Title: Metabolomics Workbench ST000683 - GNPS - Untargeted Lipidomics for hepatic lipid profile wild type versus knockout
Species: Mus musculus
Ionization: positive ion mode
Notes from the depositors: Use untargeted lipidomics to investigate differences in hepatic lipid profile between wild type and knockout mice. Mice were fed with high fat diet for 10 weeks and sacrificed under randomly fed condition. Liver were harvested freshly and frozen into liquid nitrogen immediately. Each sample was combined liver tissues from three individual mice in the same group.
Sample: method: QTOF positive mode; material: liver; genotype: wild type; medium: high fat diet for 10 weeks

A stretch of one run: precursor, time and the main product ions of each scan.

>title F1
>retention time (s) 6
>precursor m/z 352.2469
质荷比 相对强度
74.0975 100
352.2490 78
279.0931 14
310.1865 9
310.1717 7
197.1287 6
317.2336 5
59.0622 5
269.1641 5
293.1957 5
127.0856 5
131.0711 4
223.1033 4
335.2742 4
335.1759 4
335.2476 4
335.2206 4
335.2923 4
317.1750 3
219.0848 3
149.0265 3
335.1508 3
317.1971 3
294.1462 3
187.1497 3
292.0730 3
114.0550 3
275.2098 3
261.1557 2
251.0038 2
251.1357 2
229.1878 2
128.9556 2
102.1302 2
251.1144 2
311.0448 2

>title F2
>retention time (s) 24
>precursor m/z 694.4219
质荷比 相对强度
596.8732 100
498.8996 55
316.9188 53
318.9201 43
234.9154 32
514.8787 24
334.8918 24
136.9385 23
218.9417 22
236.9153 20
416.9015 19
332.8934 18
496.9039 17
414.8998 16
220.9389 14
300.9450 14
292.8772 14
579.5281 12
201.9319 9
604.7861 9
308.8557 9
138.9381 9
400.9084 8
514.6693 8
398.9224 8
400.9293 8
634.2571 7
594.8792 7
440.7440 7
112.8968 7
596.7980 6
310.8402 6
294.8720 6
373.8482 6
284.8051 6
634.8074 6

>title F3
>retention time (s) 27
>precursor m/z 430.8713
质荷比 相对强度
234.9172 100
332.8937 90
136.9401 79
430.8668 30

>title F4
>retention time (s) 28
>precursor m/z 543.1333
质荷比 相对强度
543.1312 100
156.0410 18
426.1353 11
166.9504 7
346.9325 5
483.1873 4
157.0439 3
425.1291 3
136.9403 3
362.9065 3
234.9165 2
332.9018 2
264.9331 2
445.1524 2
316.9201 2
444.9012 2
218.9487 2
264.9223 1
445.1037 1
165.9666 1
222.9842 1
445.0448 1
318.9496 1
378.9341 1
445.0070 1
512.8754 1
482.8198 1
482.8756 1
483.0152 1
461.2002 1
138.9452 1
414.9041 1
444.9232 1
294.9292 1

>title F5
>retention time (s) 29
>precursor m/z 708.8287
质荷比 相对强度
425.1357 100
610.8525 64
708.8232 59
332.8973 35
512.8775 35
234.9161 29
453.1765 28
316.9181 26
528.8423 25
649.1700 24
512.8568 22
414.8974 17
550.8453 12
430.8693 12
136.9371 12
453.1607 10
426.1295 9
648.6623 9
218.9451 8
323.1342 8
648.8081 8
316.9412 7
427.1374 6
610.7485 6
512.8232 6
323.1659 5
648.7834 5
610.8242 5
431.1648 4
426.1620 4
692.1757 4
648.1681 4
610.8931 4
323.0674 4
550.9066 4
166.9467 3

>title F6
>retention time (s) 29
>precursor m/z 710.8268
质荷比 相对强度
425.1365 100
612.8247 24
234.9162 24
316.9180 16
176.8720 15
514.8713 15
650.7905 14
356.8489 14
514.8458 14
334.8965 12
426.1423 11
651.2033 11
651.2494 11
454.8475 11
612.8666 10
332.8893 9
552.8147 8
455.1703 8
136.9444 7
414.8848 6
512.8610 5
416.8923 5
650.7611 5
651.1591 5
651.1774 5
612.9165 5
590.9804 5
112.8952 5
222.9857 4
453.1698 4
432.8780 4
136.9347 4
430.8763 4
710.8242 4

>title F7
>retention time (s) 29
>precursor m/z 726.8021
质荷比 相对强度
425.1347 100
726.8036 54
432.8766 17
666.7492 17
426.1425 17
341.1719 16
666.7618 16
427.1382 14
629.3130 11
530.8555 11
334.8964 11
530.8331 10
628.8192 10
628.8405 10
332.8795 9
432.8440 9
332.8976 9
470.7910 8
176.8808 7
628.7909 7
531.1166 7
453.1518 6
222.9882 6
667.1885 6
666.8057 6
666.8242 6
666.8577 6
372.8184 6
234.9125 6
341.1094 5
136.9366 5
530.7661 5
176.8686 4
372.8416 4
628.7661 4
251.0338 3

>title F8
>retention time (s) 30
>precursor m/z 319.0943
质荷比 相对强度
136.9398 100
138.9383 91
220.9416 50
220.9026 29
236.9139 29
234.9172 26
218.9452 25
94.9293 17
122.9239 16
274.9087 14
221.0339 8
165.0890 7
258.9436 6
283.2131 6
168.9540 6
149.0911 6
302.2015 5

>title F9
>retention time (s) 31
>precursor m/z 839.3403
质荷比 相对强度
453.1668 100
425.1360 52
839.3400 14

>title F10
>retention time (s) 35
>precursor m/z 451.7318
质荷比 相对强度
136.9409 100

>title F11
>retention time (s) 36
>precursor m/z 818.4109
质荷比 相对强度
415.2108 100
432.2371 56
818.4120 33
387.1793 28
404.2050 16
119.0855 8
281.1384 5
135.0796 2

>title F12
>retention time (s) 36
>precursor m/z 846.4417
质荷比 相对强度
415.2111 100
432.2375 52
846.4409 23
119.0859 12
281.1391 9
135.0809 4
397.2017 3
295.1182 3

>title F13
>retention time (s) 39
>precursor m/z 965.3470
质荷比 相对强度
453.1678 100
965.3517 27
551.1440 20
867.3759 11
905.3349 6
491.1269 3

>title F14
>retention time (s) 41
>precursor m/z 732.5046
质荷比 相对强度
318.3000 100
454.1701 15
453.1675 10
732.5021 8

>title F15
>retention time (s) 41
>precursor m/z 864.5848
质荷比 相对强度
453.1689 100
415.2157 54
433.2305 41
432.2258 33
416.2188 29
417.2148 18
454.1904 13
451.1379 11
451.1570 11
437.1829 10
450.2257 10
434.2438 9
432.2468 9
454.1456 8
456.1599 8
416.1921 8
449.2176 7
450.2696 7
318.2997 7
805.2079 6
802.3360 6
297.1272 6
119.0841 6
299.1397 6
847.4760 5
455.1746 5
135.0803 4
432.1933 4
450.2858 4
449.1873 4
431.2156 4
805.3412 3
450.1975 2
449.7394 2
438.1861 2

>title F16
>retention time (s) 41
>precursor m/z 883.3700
质荷比 相对强度
453.1654 100
469.1724 51
883.3769 46
455.1692 10
468.1795 9
454.1712 8
437.1942 4
469.2328 2
467.1754 2
467.1936 2

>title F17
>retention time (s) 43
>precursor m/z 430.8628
质荷比 相对强度
133.0643 100
297.1328 89
414.1967 32
395.2922 28
279.1230 28
413.3026 21
415.2127 19
119.0845 16
280.1259 13
367.2954 10
264.1285 9
396.1913 9
151.0749 8
377.2822 7
413.2115 6
263.1298 6
134.0677 6
135.0795 6
105.0695 5
413.1813 5
297.2224 5
120.0883 4
177.1268 4
281.1311 4
111.0452 4
97.0629 4
107.0840 3
129.0546 3
149.0993 3
269.1952 3
261.1101 3
161.1290 3
225.1525 2
357.1500 2
147.0653 2
125.0626 2

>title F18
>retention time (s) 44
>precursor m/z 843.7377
质荷比 相对强度
453.1659 100
415.2098 30
432.2397 20
413.1967 10
430.2203 10
454.1692 9
455.1633 9
456.1727 7
457.1669 6
279.1205 5
416.2104 5
784.2649 5
119.0851 4
429.3086 3
263.1205 3
430.2385 3
430.1625 3
429.3535 2
429.2227 2
395.1738 2
281.1372 2
133.0668 2
412.2220 2

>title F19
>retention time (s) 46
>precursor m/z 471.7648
质荷比 相对强度
296.2666 100
194.0658 78
382.3361 55
455.2406 30
119.0812 23
370.3642 13
88.1190 13
86.0747 13
328.1924 13
161.0904 9
88.1104 7

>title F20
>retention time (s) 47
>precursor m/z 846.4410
质荷比 相对强度
415.2112 100
432.2382 29
846.4413 16
119.0861 9
281.1389 7
135.0809 3
397.2008 2

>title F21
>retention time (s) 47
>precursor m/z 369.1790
质荷比 相对强度
313.1208 100
369.1827 83
257.0578 12
83.0499 8
175.0162 7
352.2787 3
309.2048 3
227.0452 2

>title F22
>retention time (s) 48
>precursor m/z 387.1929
质荷比 相对强度
387.1925 100
331.1307 86
370.1852 36
175.0155 29
314.1249 23
275.0646 8
313.1205 7
231.0782 5
83.0502 3
173.1274 3
327.0786 2
227.0468 2

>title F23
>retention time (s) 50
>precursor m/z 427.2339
质荷比 相对强度
427.2367 100
59.0626 29
410.3322 5
307.2185 2
298.0461 1
290.1540 1
410.1722 1
230.2278 1
307.0107 1
284.1823 1
134.0844 1

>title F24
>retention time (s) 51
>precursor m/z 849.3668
质荷比 相对强度
435.1582 100
849.3732 21
437.1932 19
453.1656 10
416.2174 10
417.2153 9
418.2209 5
415.2132 5
433.2442 4
576.5128 3
434.2445 3

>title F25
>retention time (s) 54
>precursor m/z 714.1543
质荷比 相对强度
654.1300 100
714.1536 73
610.1398 25
672.1407 9
537.1117 4

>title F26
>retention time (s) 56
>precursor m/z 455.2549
质荷比 相对强度
455.2536 100
59.0632 24
453.7234 1

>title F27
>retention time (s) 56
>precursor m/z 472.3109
质荷比 相对强度
88.1134 100
303.1624 21
437.3407 15
74.0967 13
437.2917 13
412.1389 10
437.2374 10
455.3220 10
230.2466 9
455.2459 9
321.1676 8
59.0621 8
287.1710 8
133.0638 7
437.2061 7
414.1969 6
101.1098 6
437.3299 5
130.0994 5
331.2223 4
455.2911 4
455.3694 4
413.1692 4
412.0253 4
132.1405 4
329.2115 3
153.0883 3
305.1478 3
95.0476 3
437.2546 3
419.3242 3
194.1263 3
113.0606 2
167.1096 2
265.1709 2
88.0770 2

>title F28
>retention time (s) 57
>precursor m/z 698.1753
质荷比 相对强度
638.1577 100
698.1779 62
594.1692 15
521.1364 10
656.1716 6
498.1484 2

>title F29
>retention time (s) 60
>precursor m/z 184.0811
质荷比 相对强度
82.9985 100
124.0247 51
101.0090 40
143.0554 28
124.9992 25
101.1080 13
143.0195 13
98.9829 10
84.0836 10
86.0983 8
142.0402 5
80.9721 3
111.0037 3
71.0718 3
142.0848 3
83.9992 3
161.0673 2
125.1096 2

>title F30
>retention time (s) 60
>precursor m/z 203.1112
质荷比 相对强度
82.9980 100
143.0542 90
101.0086 77
143.0177 25
186.1142 16
143.0312 10
162.0037 8
170.1149 7
84.0002 7
161.0931 6
151.0721 4
161.0315 4
125.0307 4
144.0563 4
84.9982 3
142.0310 3
173.1070 2
119.0163 2

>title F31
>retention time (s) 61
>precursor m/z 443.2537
质荷比 相对强度
443.2542 100
59.0630 23
383.2411 5
119.0871 5
101.1078 5
318.2917 5
301.1360 4
301.1502 4
383.1858 3
147.1185 3
383.1443 2
382.8999 2
175.1290 1
102.1305 1
133.0678 1
160.1185 1
323.2132 1
263.1485 1
100.1123 1
383.0159 1
89.1095 1
339.0081 1

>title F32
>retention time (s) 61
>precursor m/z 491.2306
质荷比 相对强度
491.2323 100
59.0631 12
432.2200 12
349.1634 4
431.1810 3
431.1617 3
409.1696 2
317.1181 2
473.3065 1
371.1284 1
161.1327 1
88.1183 1
104.1091 1
145.1046 1
337.2873 1

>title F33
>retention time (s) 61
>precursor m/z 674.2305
质荷比 相对强度
614.1812 100
616.1775 57
674.2256 17

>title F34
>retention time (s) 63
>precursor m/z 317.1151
质荷比 相对强度
317.1147 100
282.2505 24
300.2601 15
264.2421 3
246.2248 2
299.2642 2
256.9679 2
281.2502 1
281.2665 1
254.2530 1
239.0992 1
236.2465 1
127.1122 1
134.1068 1
256.2577 1
83.0892 1
196.9543 1
257.1057 1
123.1131 1

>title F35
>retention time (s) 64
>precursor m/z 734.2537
质荷比 相对强度
616.1775 100
674.2281 25
734.2540 13

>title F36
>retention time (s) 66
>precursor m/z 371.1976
质荷比 相对强度
59.0627 100
371.2001 75
268.2646 33
275.2758 10
119.0860 8
159.1150 8
354.2514 7
353.2327 7
185.1377 6
353.2876 6
145.0980 4
123.0821 3
336.2720 3
173.1345 2
259.1969 2
251.1729 2
221.1540 2

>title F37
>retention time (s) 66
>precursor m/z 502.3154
质荷比 相对强度
502.3091 100
361.2733 26
88.1135 20
121.0625 2
420.1988 2
313.2661 2
485.3457 2
88.0733 1
485.3314 1
467.2957 1
147.1197 1
485.2759 1
291.2219 1
367.2098 1
59.0625 1
199.1154 1
119.0853 1
430.7594 1
415.2101 1
415.2300 1
274.2692 1
205.1633 1
161.1359 1
133.0861 1
199.1438 1
135.1203 1
274.2848 1
216.0665 1
485.3672 1
467.3528 1
201.1470 1
191.1828 1
107.0788 1
420.1814 1
89.0622 1

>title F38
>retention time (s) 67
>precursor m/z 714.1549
质荷比 相对强度
654.1306 100
714.1546 73
610.1422 25
274.2733 6
672.1495 5

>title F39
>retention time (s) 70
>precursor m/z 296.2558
质荷比 相对强度
149.0230 100
279.1589 24
205.0846 15
296.2578 7
121.0281 3
57.0724 2

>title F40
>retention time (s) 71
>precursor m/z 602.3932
质荷比 相对强度
544.3388 100
184.0725 36
602.3930 17
526.3250 4
